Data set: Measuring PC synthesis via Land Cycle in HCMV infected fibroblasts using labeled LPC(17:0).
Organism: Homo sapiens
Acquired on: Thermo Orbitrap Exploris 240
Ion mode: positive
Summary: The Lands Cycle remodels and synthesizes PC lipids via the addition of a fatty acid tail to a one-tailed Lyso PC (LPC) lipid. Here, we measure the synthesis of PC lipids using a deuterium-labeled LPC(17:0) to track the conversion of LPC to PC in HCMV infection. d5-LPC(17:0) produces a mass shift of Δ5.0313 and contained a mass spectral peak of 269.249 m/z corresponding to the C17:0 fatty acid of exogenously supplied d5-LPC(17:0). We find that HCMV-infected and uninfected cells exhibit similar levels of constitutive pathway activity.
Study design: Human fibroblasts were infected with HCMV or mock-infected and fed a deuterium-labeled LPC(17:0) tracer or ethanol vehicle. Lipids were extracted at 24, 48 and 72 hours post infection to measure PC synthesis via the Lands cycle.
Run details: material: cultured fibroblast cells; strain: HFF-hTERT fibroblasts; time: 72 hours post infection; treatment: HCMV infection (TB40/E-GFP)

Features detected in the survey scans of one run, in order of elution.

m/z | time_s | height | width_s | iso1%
699.5960 | 579 | 1.2e5 | 4 | 36
648.6654 | 579 | 8.5e4 | 4 | 44
576.5713 | 579 | 7.0e4 | 5 | -
666.6758 | 580 | 5.5e5 | 5 | 44
767.7958 | 580 | 7.5e4 | 3 | -
750.5427 | 580 | 1.0e5 | 6 | 57
830.6990 | 580 | 7.5e4 | 22 | -
740.5590 | 581 | 6.9e4 | 6 | -
716.5588 | 582 | 9.9e4 | 7 | 38
938.7170 | 582 | 9.3e4 | 5 | 66
930.7742 | 582 | 6.8e4 | 12 | 51
602.5870 | 583 | 9.3e4 | 7 | 41
660.6653 | 584 | 2.7e5 | 4 | 45
678.6755 | 584 | 2.5e5 | 4 | 48
700.6573 | 584 | 1.4e5 | 4 | -
872.7093 | 585 | 9.2e4 | 21 | 63
1012.7335 | 585 | 6.6e4 | 5 | 73
920.3099 | 586 | 3.0e5 | 3 | 78
762.5426 | 586 | 1.1e5 | 6 | 46
1000.7334 | 586 | 7.4e4 | 12 | -
879.2536 | 586 | 7.4e4 | 4 | 72
722.5112 | 587 | 8.4e4 | 6 | -
633.5790 | 588 | 8.7e4 | 4 | -
898.7249 | 588 | 7.3e4 | 21 | -
593.5865 | 588 | 7.3e4 | 4 | -
628.6025 | 589 | 3.3e5 | 4 | 48
725.6388 | 589 | 1.2e5 | 5 | 31
611.5972 | 589 | 6.1e4 | 4 | -
1054.2958 | 590 | 7.5e5 | 4 | -
768.7067 | 590 | 6.5e5 | 5 | 51
509.4564 | 590 | 5.0e5 | 5 | 32
740.6758 | 590 | 4.7e5 | 5 | 47
537.4877 | 590 | 3.9e5 | 4 | 33
719.5582 | 590 | 2.1e5 | 5 | 40
738.5427 | 590 | 1.9e5 | 5 | 36
988.7331 | 590 | 1.3e5 | 6 | 51
780.7068 | 590 | 1.2e5 | 5 | 62
771.5715 | 590 | 7.6e4 | 4 | -
681.6025 | 590 | 7.3e4 | 3 | -
1010.7141 | 590 | 6.4e4 | 7 | 57
635.5970 | 590 | 2.5e5 | 4 | 54
675.5892 | 590 | 2.4e5 | 4 | 49
754.7274 | 590 | 1.3e5 | 5 | 54
670.6338 | 590 | 1.3e5 | 5 | 45
976.7332 | 592 | 7.6e4 | 9 | 65
680.6911 | 593 | 8.4e4 | 5 | 66
726.5426 | 593 | 7.3e4 | 5 | -
891.7564 | 594 | 7.0e4 | 18 | -
702.5431 | 594 | 1.2e5 | 6 | 55
952.7330 | 594 | 1.1e5 | 6 | 51
760.6437 | 595 | 7.1e4 | 4 | 43
616.6024 | 596 | 1.5e5 | 7 | 53
748.5270 | 598 | 2.1e5 | 6 | 54
1026.7493 | 598 | 1.3e5 | 6 | 65
724.6444 | 598 | 9.1e4 | 10 | 50
1014.7487 | 598 | 7.8e4 | 10 | 60
1004.7677 | 598 | 6.4e4 | 4 | 74
736.5274 | 599 | 1.2e5 | 5 | 46
724.5271 | 601 | 4.5e5 | 6 | 49
1002.7487 | 601 | 2.8e5 | 6 | 67
1024.7305 | 602 | 1.2e5 | 6 | 69
774.5422 | 602 | 1.1e5 | 5 | 53
980.7672 | 602 | 8.6e4 | 6 | 54
1052.7648 | 602 | 8.1e4 | 6 | 56
679.6020 | 603 | 8.5e4 | 5 | 61
750.5426 | 605 | 3.6e5 | 6 | 47
1028.7644 | 605 | 1.9e5 | 6 | 68
1050.7461 | 605 | 9.4e4 | 6 | 55
1006.7822 | 605 | 6.8e4 | 6 | 77
731.6156 | 606 | 3.8e5 | 4 | 40
994.3289 | 606 | 1.7e5 | 4 | 97
966.7488 | 606 | 1.2e5 | 7 | 79
537.4877 | 606 | 1.1e5 | 5 | 33
727.6636 | 607 | 7.6e5 | 6 | -
796.7382 | 607 | 1.7e5 | 5 | 53
688.5274 | 607 | 1.4e5 | 6 | 44
383.3309 | 607 | 8.8e4 | 5 | -
1128.3148 | 608 | 6.5e5 | 4 | 95
604.6026 | 608 | 2.6e5 | 5 | 35
632.5378 | 608 | 9.5e4 | 3 | -
762.5425 | 610 | 3.4e5 | 6 | 47
1040.7648 | 610 | 1.8e5 | 5 | 72
1018.7823 | 610 | 1.1e5 | 4 | -
1062.7462 | 610 | 8.5e4 | 5 | 69
714.5429 | 610 | 6.7e4 | 9 | 41
546.3596 | 612 | 6.2e4 | 111 | -
1038.7462 | 613 | 1.5e5 | 7 | 62
1419.0055 | 613 | 1.1e5 | 14 | 117
953.2728 | 613 | 8.8e4 | 5 | 88
738.5427 | 613 | 5.6e5 | 7 | 52
1016.7642 | 613 | 3.1e5 | 5 | 68
994.7825 | 613 | 1.1e5 | 5 | 62
1423.9617 | 613 | 8.0e4 | 8 | 98
764.5582 | 617 | 1.9e5 | 5 | 50
1004.7652 | 617 | 1.5e5 | 6 | 57
632.6339 | 617 | 8.7e4 | 4 | -
912.7639 | 617 | 7.1e4 | 20 | 66
703.6204 | 617 | 7.1e4 | 5 | -
731.6154 | 617 | 6.6e5 | 5 | 56
796.7381 | 617 | 3.7e5 | 7 | 57
768.7067 | 617 | 2.6e5 | 6 | 48
537.4877 | 617 | 1.5e5 | 5 | 40
1042.7803 | 617 | 1.1e5 | 6 | 64
747.5893 | 617 | 1.1e5 | 5 | -
698.6647 | 617 | 8.8e4 | 5 | 47
808.7380 | 617 | 8.7e4 | 6 | -
753.6699 | 617 | 7.9e4 | 5 | -
663.6284 | 617 | 7.8e4 | 4 | 62
1026.7461 | 617 | 6.7e4 | 7 | 65
702.5428 | 618 | 4.5e5 | 6 | 42
980.7641 | 618 | 2.6e5 | 6 | 60
1002.7462 | 618 | 1.0e5 | 6 | 72
752.7480 | 618 | 6.4e4 | 3 | -
1445.0212 | 620 | 1.1e5 | 12 | 79
1449.9772 | 621 | 7.0e4 | 10 | 85
728.5586 | 622 | 1.4e5 | 7 | 48
1006.7804 | 622 | 1.0e5 | 7 | 46
1054.7808 | 622 | 9.9e4 | 5 | 59
776.5584 | 622 | 9.4e4 | 5 | 46
748.5270 | 622 | 9.1e4 | 6 | 59
618.6181 | 622 | 2.5e5 | 5 | 51
1433.0218 | 623 | 2.1e5 | 11 | 93
1437.9772 | 623 | 1.4e5 | 10 | 90
1068.3486 | 624 | 1.2e5 | 4 | 103
1052.7621 | 624 | 8.7e4 | 9 | 83
752.5580 | 625 | 2.3e5 | 9 | 50
1030.7801 | 625 | 2.2e5 | 7 | 59
644.6338 | 625 | 1.7e5 | 5 | 57
990.2825 | 625 | 6.9e4 | 4 | 116
1202.3335 | 626 | 5.7e5 | 4 | 106
724.5269 | 626 | 2.0e5 | 6 | 48
1439.9844 | 626 | 7.5e4 | 10 | -
738.6600 | 627 | 7.5e4 | 4 | -
1471.0362 | 628 | 6.5e4 | 13 | 89
740.5585 | 629 | 2.1e5 | 6 | 48
896.7483 | 629 | 1.4e5 | 4 | 58
750.5426 | 629 | 1.2e5 | 6 | 55
1018.7804 | 629 | 1.2e5 | 6 | 80
1056.7955 | 629 | 9.7e4 | 7 | 63
655.5658 | 629 | 7.8e4 | 5 | -
1463.9928 | 629 | 7.4e4 | 10 | -
1422.0255 | 629 | 6.3e4 | 9 | 54
716.5585 | 630 | 2.4e5 | 7 | 55
812.6544 | 630 | 2.1e5 | 5 | 66
994.7799 | 630 | 1.6e5 | 7 | 52
795.6277 | 630 | 9.9e4 | 4 | 48
817.6095 | 630 | 7.0e4 | 3 | -
1459.0365 | 631 | 1.1e5 | 12 | 88
1016.7619 | 631 | 6.9e4 | 6 | 52
688.5274 | 631 | 6.2e4 | 6 | -
507.5135 | 632 | 6.6e4 | 4 | -
681.5811 | 633 | 7.8e4 | 4 | 65
1447.0371 | 634 | 2.7e5 | 12 | 90
1451.9930 | 634 | 1.5e5 | 11 | 92
762.5425 | 634 | 1.2e5 | 5 | 50
1430.0108 | 634 | 7.2e4 | 7 | 121
1464.9965 | 634 | 6.5e4 | 9 | -
1473.9747 | 634 | 6.3e4 | 12 | 139
1068.7964 | 634 | 6.2e4 | 6 | 81
764.6755 | 635 | 8.4e4 | 10 | 44
632.6337 | 636 | 4.1e5 | 5 | 52
838.7847 | 636 | 4.1e5 | 5 | 61
660.5690 | 636 | 2.9e5 | 4 | 42
759.6466 | 636 | 1.7e5 | 4 | -
744.6627 | 636 | 1.6e5 | 3 | 39
665.5244 | 636 | 1.3e5 | 4 | 46
1044.7956 | 636 | 1.2e5 | 7 | 78
550.5558 | 636 | 1.1e5 | 5 | -
914.7793 | 636 | 6.6e4 | 25 | -
1027.2912 | 636 | 6.2e4 | 4 | 123
738.5427 | 637 | 2.3e5 | 5 | 43
533.5292 | 637 | 9.5e4 | 4 | -
752.6754 | 639 | 7.3e4 | 9 | -
1435.0368 | 640 | 1.2e5 | 7 | 77
1440.9961 | 640 | 6.4e4 | 7 | 65
754.5739 | 640 | 9.8e4 | 11 | 42
1473.0529 | 640 | 8.7e4 | 8 | 83
1032.7958 | 640 | 7.8e4 | 10 | 62
726.5427 | 640 | 7.3e4 | 7 | 55
209.1172 | 642 | 4.8e5 | 20 | -
702.5429 | 642 | 1.6e5 | 6 | 55
1008.7953 | 642 | 1.5e5 | 5 | 60
730.5742 | 642 | 1.1e5 | 7 | 39
1142.3669 | 642 | 8.8e4 | 4 | 99
1276.3535 | 643 | 5.4e5 | 4 | 108
759.6464 | 645 | 2.6e5 | 6 | 63
1461.0527 | 645 | 1.8e5 | 12 | 82
1466.0084 | 645 | 1.2e5 | 12 | 100
838.7847 | 645 | 6.9e5 | 5 | 60
824.7693 | 645 | 1.5e5 | 7 | 67
796.7381 | 645 | 1.1e5 | 8 | 51
768.5893 | 647 | 7.2e4 | 6 | 45
1463.0601 | 648 | 1.1e5 | 12 | -
740.6758 | 649 | 2.2e5 | 7 | 41
1451.0610 | 649 | 7.4e4 | 12 | 50
1455.0125 | 649 | 6.4e4 | 12 | 87
1058.8114 | 649 | 6.3e4 | 5 | 55
1064.3012 | 649 | 6.3e4 | 4 | 97
752.5577 | 650 | 7.1e4 | 10 | -
209.1171 | 651 | 4.5e5 | 7 | -
1450.0569 | 651 | 1.0e5 | 10 | -
778.6911 | 651 | 8.7e4 | 11 | 47
862.7846 | 651 | 6.8e4 | 11 | 57
740.5586 | 653 | 8.3e4 | 5 | 37
892.7374 | 654 | 3.6e5 | 6 | 56
850.7846 | 654 | 1.4e5 | 8 | 61
716.5585 | 654 | 9.5e4 | 6 | 50
1022.8113 | 654 | 8.2e4 | 6 | 67
897.6927 | 654 | 7.1e4 | 6 | 65
766.6910 | 654 | 1.8e5 | 7 | 54
976.8317 | 654 | 1.4e5 | 6 | 98
1480.0239 | 654 | 7.3e4 | 12 | 80
804.7068 | 657 | 1.1e5 | 13 | 60
1475.0678 | 657 | 8.2e4 | 13 | 102
1217.3863 | 659 | 6.2e4 | 3 | 103
1101.8107 | 659 | 7.0e4 | 5 | 92
1350.3723 | 660 | 3.8e5 | 5 | 129
877.8037 | 660 | 1.4e5 | 10 | -
209.1172 | 661 | 4.8e5 | 14 | -
793.7102 | 661 | 1.3e5 | 10 | -
797.6618 | 663 | 6.9e4 | 11 | -
842.7218 | 664 | 6.3e4 | 10 | -
792.7067 | 665 | 2.5e5 | 11 | -
876.8003 | 665 | 2.1e5 | 11 | -
888.8008 | 665 | 7.8e4 | 21 | -
864.8004 | 666 | 2.2e5 | 7 | 62
785.6620 | 667 | 7.5e4 | 7 | 78
918.8109 | 667 | 7.5e4 | 7 | 55
780.7067 | 668 | 2.6e5 | 7 | 50
868.7376 | 668 | 1.3e5 | 10 | 54
1452.0719 | 668 | 6.9e4 | 13 | 58
902.8159 | 670 | 2.5e5 | 23 | -
830.7223 | 670 | 1.2e5 | 12 | 54
914.8159 | 670 | 9.7e4 | 16 | -
1138.8196 | 670 | 7.0e4 | 3 | 81
899.7084 | 671 | 6.8e5 | 5 | 66
818.7223 | 671 | 2.8e5 | 15 | 61
964.8314 | 671 | 2.7e5 | 5 | 68
936.8002 | 671 | 1.7e5 | 5 | 59
915.6822 | 671 | 1.5e5 | 6 | 74
921.7641 | 671 | 8.3e4 | 11 | -
950.8159 | 671 | 6.3e4 | 11 | 84
782.7226 | 673 | 5.6e5 | 12 | 52
866.8162 | 673 | 3.1e5 | 6 | 70
787.6782 | 673 | 1.3e5 | 5 | 53
903.8194 | 673 | 1.5e5 | 33 | -
950.7948 | 674 | 5.9e5 | 4 | 69
922.7633 | 674 | 4.2e5 | 4 | 67
768.7067 | 674 | 4.0e5 | 5 | 51
811.6778 | 674 | 1.5e5 | 9 | 51
901.6456 | 674 | 1.5e5 | 4 | 78
610.4099 | 674 | 7.7e4 | 35 | -
806.7223 | 675 | 4.8e5 | 10 | 61
890.8159 | 675 | 3.2e5 | 11 | 65
907.7270 | 675 | 3.0e5 | 4 | 69
852.8001 | 675 | 2.6e5 | 5 | 75
936.7787 | 675 | 1.5e5 | 3 | 70
773.6619 | 675 | 1.2e5 | 4 | -
823.6776 | 675 | 9.0e4 | 15 | -
962.7947 | 675 | 8.3e4 | 5 | -
848.7688 | 675 | 6.8e4 | 12 | -
405.2101 | 675 | 6.6e4 | 72 | -
844.7375 | 676 | 3.3e5 | 16 | -
1425.3911 | 677 | 4.4e5 | 4 | 99
1424.3906 | 677 | 2.9e5 | 5 | -
769.6731 | 677 | 6.7e4 | 43 | -
369.3515 | 677 | 8.8e4 | 5 | -
846.7443 | 677 | 7.9e4 | 11 | -
856.7374 | 678 | 1.0e5 | 12 | 85
940.8323 | 679 | 2.1e5 | 10 | -
799.7537 | 679 | 6.4e4 | 7 | -
878.8159 | 681 | 6.6e5 | 7 | 64
799.6777 | 681 | 2.4e5 | 7 | 58
864.8003 | 681 | 1.1e5 | 7 | -
837.7696 | 682 | 1.1e5 | 12 | -
849.6929 | 682 | 1.1e5 | 14 | -
929.8347 | 682 | 1.9e5 | 12 | -
836.7690 | 682 | 7.6e4 | 8 | -
845.7412 | 683 | 2.1e5 | 15 | -
837.6929 | 683 | 2.0e5 | 14 | 65
874.7849 | 683 | 8.5e4 | 17 | -
916.8314 | 684 | 4.7e5 | 23 | 75
941.8354 | 684 | 1.1e5 | 12 | -
891.6826 | 684 | 8.1e4 | 5 | 53
850.6964 | 684 | 7.2e4 | 12 | -
832.7378 | 685 | 6.5e5 | 15 | 66
875.7085 | 685 | 3.7e5 | 6 | 58
912.8002 | 685 | 1.0e5 | 5 | 56
862.7844 | 686 | 2.0e5 | 6 | -
894.7323 | 686 | 1.3e5 | 4 | 70
979.8290 | 686 | 6.9e4 | 4 | -
842.6704 | 686 | 6.6e4 | 10 | -
503.3560 | 687 | 8.1e4 | 110 | -
521.3666 | 687 | 7.5e4 | 35 | -
825.6931 | 687 | 4.6e5 | 8 | 60
825.7693 | 687 | 1.8e5 | 10 | 49
917.6978 | 688 | 6.0e5 | 6 | 59
938.8154 | 688 | 5.5e5 | 7 | 59
866.8157 | 688 | 3.2e5 | 5 | 59
923.7795 | 688 | 2.9e5 | 7 | 57
952.8313 | 688 | 2.1e5 | 11 | 66
787.6779 | 688 | 1.2e5 | 6 | 56
909.8627 | 688 | 1.1e5 | 11 | 63
841.6666 | 688 | 9.8e4 | 9 | -
784.7290 | 688 | 9.7e4 | 5 | -
599.5030 | 688 | 6.2e4 | 6 | -
442.2951 | 689 | 7.6e4 | 54 | -
863.7083 | 690 | 1.8e5 | 13 | -
863.7858 | 690 | 1.5e5 | 14 | 53
1212.3390 | 690 | 8.7e4 | 4 | -
900.8005 | 690 | 8.0e4 | 14 | -
1025.9569 | 690 | 7.1e4 | 5 | 57
883.7568 | 690 | 6.8e4 | 15 | -
688.6021 | 691 | 2.9e5 | 4 | 50
772.6956 | 691 | 2.4e5 | 5 | 61
693.5575 | 691 | 2.2e5 | 5 | 51
858.7531 | 692 | 6.8e5 | 12 | 63
1499.4100 | 692 | 4.0e5 | 3 | 90
1498.4096 | 692 | 2.2e5 | 4 | -
813.7693 | 692 | 1.5e5 | 7 | 67
924.8360 | 692 | 1.2e5 | 9 | 73
813.6934 | 693 | 3.7e5 | 7 | 58
897.8624 | 693 | 1.3e5 | 6 | 45
864.7120 | 693 | 1.2e5 | 12 | -
829.6668 | 693 | 8.1e4 | 6 | 75
888.8003 | 694 | 2.0e5 | 12 | -
925.7241 | 695 | 6.6e4 | 6 | -
851.7085 | 696 | 6.5e5 | 12 | 60
643.5421 | 696 | 3.4e5 | 5 | 49
722.6804 | 696 | 2.3e5 | 4 | 53
920.7688 | 696 | 2.1e5 | 8 | 64
867.6825 | 696 | 1.6e5 | 11 | 70
850.7843 | 696 | 1.4e5 | 7 | -
936.8807 | 696 | 1.3e5 | 27 | 46
1004.8629 | 696 | 1.2e5 | 10 | 66
882.7541 | 696 | 8.6e4 | 28 | -
369.3515 | 696 | 4.5e5 | 4 | -
851.7847 | 696 | 3.7e5 | 12 | 71
664.6025 | 696 | 2.2e5 | 4 | 43
748.6956 | 696 | 1.5e5 | 5 | 63
889.8030 | 696 | 1.5e5 | 16 | -
856.7397 | 696 | 9.5e4 | 10 | 46
638.5868 | 696 | 7.6e4 | 3 | -
970.7843 | 696 | 6.7e4 | 4 | -
669.5577 | 697 | 2.2e5 | 5 | 65
724.5267 | 697 | 6.5e4 | 7 | -
639.5904 | 697 | 6.5e4 | 3 | -
993.8660 | 700 | 1.3e5 | 7 | -
895.8509 | 700 | 1.0e5 | 6 | -
914.8157 | 701 | 6.2e5 | 6 | 56
923.8782 | 701 | 4.0e5 | 7 | 63
908.7685 | 701 | 3.4e5 | 7 | 51
876.7999 | 701 | 2.9e5 | 8 | -
928.8313 | 701 | 2.7e5 | 10 | -
866.8168 | 701 | 2.1e5 | 3 | 62
855.6824 | 701 | 2.1e5 | 7 | 66
844.7399 | 701 | 2.0e5 | 9 | 38
838.7840 | 701 | 1.6e5 | 4 | -
992.8623 | 701 | 1.2e5 | 7 | -
817.6673 | 701 | 8.0e4 | 3 | -
945.7117 | 701 | 7.7e4 | 8 | -
839.7846 | 701 | 7.3e5 | 9 | 53
893.6978 | 701 | 5.3e5 | 6 | 67
801.6932 | 701 | 3.7e5 | 5 | 48
877.8015 | 701 | 3.4e5 | 12 | 37
946.7846 | 701 | 1.0e5 | 7 | -
698.6799 | 702 | 1.3e5 | 4 | -
429.0885 | 702 | 6.4e4 | 8 | -
619.5420 | 703 | 5.6e5 | 5 | 41
720.4102 | 703 | 6.3e4 | 12 | -
784.6955 | 704 | 5.0e5 | 4 | 72
735.5469 | 704 | 4.6e5 | 5 | 50
756.6643 | 704 | 3.7e5 | 4 | 52
885.7722 | 704 | 2.8e5 | 11 | -
741.6286 | 704 | 1.8e5 | 4 | -
657.5576 | 704 | 1.2e5 | 4 | 58
796.6955 | 704 | 1.2e5 | 4 | -
770.6790 | 704 | 1.1e5 | 7 | -
900.8356 | 704 | 8.9e4 | 7 | 62
736.6956 | 704 | 8.7e4 | 4 | -
697.5911 | 704 | 7.7e4 | 4 | -
962.7017 | 704 | 7.0e4 | 11 | -
889.7238 | 705 | 1.2e5 | 7 | 64
771.6825 | 705 | 8.7e4 | 4 | -
497.3815 | 705 | 8.4e4 | 60 | -
536.1651 | 705 | 1.3e5 | 46 | -
964.7371 | 705 | 1.2e5 | 12 | 94
919.7136 | 706 | 6.5e5 | 7 | 57
827.7847 | 706 | 5.6e5 | 7 | 58
884.7686 | 706 | 4.2e5 | 11 | -
911.8783 | 706 | 2.9e5 | 6 | 67
867.8058 | 706 | 2.3e5 | 10 | -
832.7398 | 706 | 1.6e5 | 6 | -
934.7838 | 706 | 1.3e5 | 8 | 81
971.7274 | 706 | 8.8e4 | 7 | 78
288.9219 | 706 | 7.3e4 | 53 | -
482.4285 | 706 | 7.0e4 | 14 | -
940.8317 | 707 | 7.0e5 | 6 | 69
892.8315 | 707 | 6.3e5 | 6 | 60
925.7950 | 707 | 3.9e5 | 6 | 59
